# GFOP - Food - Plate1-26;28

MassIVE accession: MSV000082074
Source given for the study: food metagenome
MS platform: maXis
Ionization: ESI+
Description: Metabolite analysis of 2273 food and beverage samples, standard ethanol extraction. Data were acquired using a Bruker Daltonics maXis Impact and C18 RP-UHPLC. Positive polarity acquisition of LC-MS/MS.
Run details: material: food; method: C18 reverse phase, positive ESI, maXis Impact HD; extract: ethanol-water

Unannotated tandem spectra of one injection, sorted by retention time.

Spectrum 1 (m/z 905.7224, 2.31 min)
163.039 = 100
164.043 = 10
374.076 = 84
375.079 = 11
411.064 = 4
429.071 = 7
551.124 = 48
551.625 = 23
552.126 = 11
552.627 = 4
567.106 = 8
585.114 = 21
586.116 = 5
603.125 = 3
747.146 = 27
748.145 = 11
749.144 = 4

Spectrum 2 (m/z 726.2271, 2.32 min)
163.039 = 100
164.042 = 9
355.103 = 19
356.108 = 3
374.076 = 8
377.085 = 66
585.113 = 5

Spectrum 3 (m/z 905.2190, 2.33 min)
163.038 = 100
164.042 = 9
374.076 = 65
375.079 = 5
411.058 = 5
429.066 = 5
551.123 = 39
551.627 = 30
552.123 = 8
552.631 = 4
553.122 = 3
567.098 = 6
585.113 = 21
586.108 = 4
747.145 = 24
748.148 = 10

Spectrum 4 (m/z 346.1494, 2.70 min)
85.029 = 7
91.053 = 5
97.029 = 6
119.074 = 6
121.064 = 15
127.038 = 11
136.075 = 100
137.079 = 5
145.048 = 10
149.060 = 4
182.079 = 8

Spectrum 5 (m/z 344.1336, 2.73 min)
85.029 = 12
91.055 = 9
109.025 = 3
119.072 = 6
120.075 = 4
121.067 = 3
127.039 = 4
136.075 = 100
137.078 = 7
163.038 = 17
182.082 = 14

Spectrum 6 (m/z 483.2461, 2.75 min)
86.096 = 10
136.075 = 28
137.079 = 3
178.088 = 14
223.107 = 100
224.111 = 19
233.148 = 6
251.101 = 17
252.103 = 4
291.038 = 4

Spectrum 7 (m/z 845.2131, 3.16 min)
181.050 = 6
203.036 = 3
491.095 = 4
509.109 = 4
637.156 = 11
638.158 = 4
665.149 = 3
683.162 = 100
684.163 = 39
685.167 = 8
845.214 = 11

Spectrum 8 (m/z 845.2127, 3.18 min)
181.050 = 5
203.033 = 8
637.154 = 10
665.150 = 4
683.161 = 100
684.165 = 39
685.163 = 8
845.212 = 10

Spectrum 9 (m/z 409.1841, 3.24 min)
84.083 = 6
120.081 = 10
129.054 = 6
133.106 = 6
136.075 = 12
146.059 = 5
164.108 = 6
189.129 = 7
230.144 = 7
231.145 = 5
247.058 = 12
280.106 = 8
323.192 = 11
409.185 = 100

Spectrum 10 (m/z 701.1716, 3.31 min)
163.039 = 19
181.049 = 100
182.053 = 10

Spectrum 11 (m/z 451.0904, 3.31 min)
163.075 = 24
167.070 = 41
177.019 = 21
181.049 = 53
195.101 = 17
200.986 = 9
211.100 = 8
213.111 = 23
218.996 = 16
237.007 = 39
255.018 = 21
279.016 = 8
302.042 = 7
317.065 = 100
318.070 = 22
330.073 = 7
331.079 = 29
332.088 = 10

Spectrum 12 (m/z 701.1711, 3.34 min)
163.038 = 18
181.049 = 100
182.053 = 11

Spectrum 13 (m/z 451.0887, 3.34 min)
136.076 = 5
146.056 = 5
167.067 = 12
177.017 = 18
181.048 = 36
195.104 = 7
213.113 = 10
218.997 = 15
237.007 = 22
238.007 = 6
255.018 = 13
279.015 = 9
302.050 = 6
317.065 = 100
318.066 = 14
331.079 = 33
332.086 = 7

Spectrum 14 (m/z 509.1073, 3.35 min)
136.077 = 3
139.039 = 6
163.038 = 6
181.049 = 100
182.052 = 8
195.029 = 8
223.061 = 18
293.045 = 3
321.040 = 8
331.080 = 5
339.049 = 4
349.094 = 11

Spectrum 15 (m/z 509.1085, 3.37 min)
139.039 = 7
163.039 = 3
177.018 = 3
181.049 = 100
182.053 = 6
195.029 = 7
223.059 = 17
247.062 = 4
293.042 = 5
321.038 = 14
331.082 = 7
339.045 = 6
349.090 = 9

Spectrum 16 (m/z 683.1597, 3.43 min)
181.050 = 12
331.082 = 100
332.085 = 17
525.106 = 6
622.031 = 5

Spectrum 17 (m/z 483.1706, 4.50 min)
167.070 = 100
168.075 = 19
181.085 = 13
211.062 = 12
217.062 = 11
237.043 = 11
248.081 = 20
255.056 = 11
267.052 = 13
273.066 = 16
329.114 = 65
338.120 = 26
401.112 = 13
402.141 = 44
415.108 = 11
421.118 = 11
464.138 = 12
465.148 = 16

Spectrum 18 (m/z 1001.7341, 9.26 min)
263.240 = 3
304.263 = 87
305.267 = 19
306.280 = 100
307.281 = 24
308.293 = 12
597.487 = 48
598.494 = 19
599.503 = 46
600.507 = 17
601.522 = 6

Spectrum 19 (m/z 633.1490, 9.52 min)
223.063 = 13
224.066 = 5
225.064 = 7
227.042 = 6
267.000 = 6
285.010 = 6
287.009 = 4
299.061 = 9
300.062 = 6
301.058 = 9
355.076 = 5
356.070 = 9
357.072 = 18
358.068 = 6
361.026 = 10
373.103 = 4
431.091 = 5
633.151 = 100

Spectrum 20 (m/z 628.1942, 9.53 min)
167.057 = 10
223.063 = 66
224.065 = 16
225.044 = 31
267.000 = 12
281.049 = 14
285.009 = 38
286.011 = 13
297.082 = 16
299.063 = 54
300.060 = 15
355.070 = 100
356.073 = 36
357.072 = 25
359.028 = 29
371.099 = 22
429.091 = 17
625.038 = 12
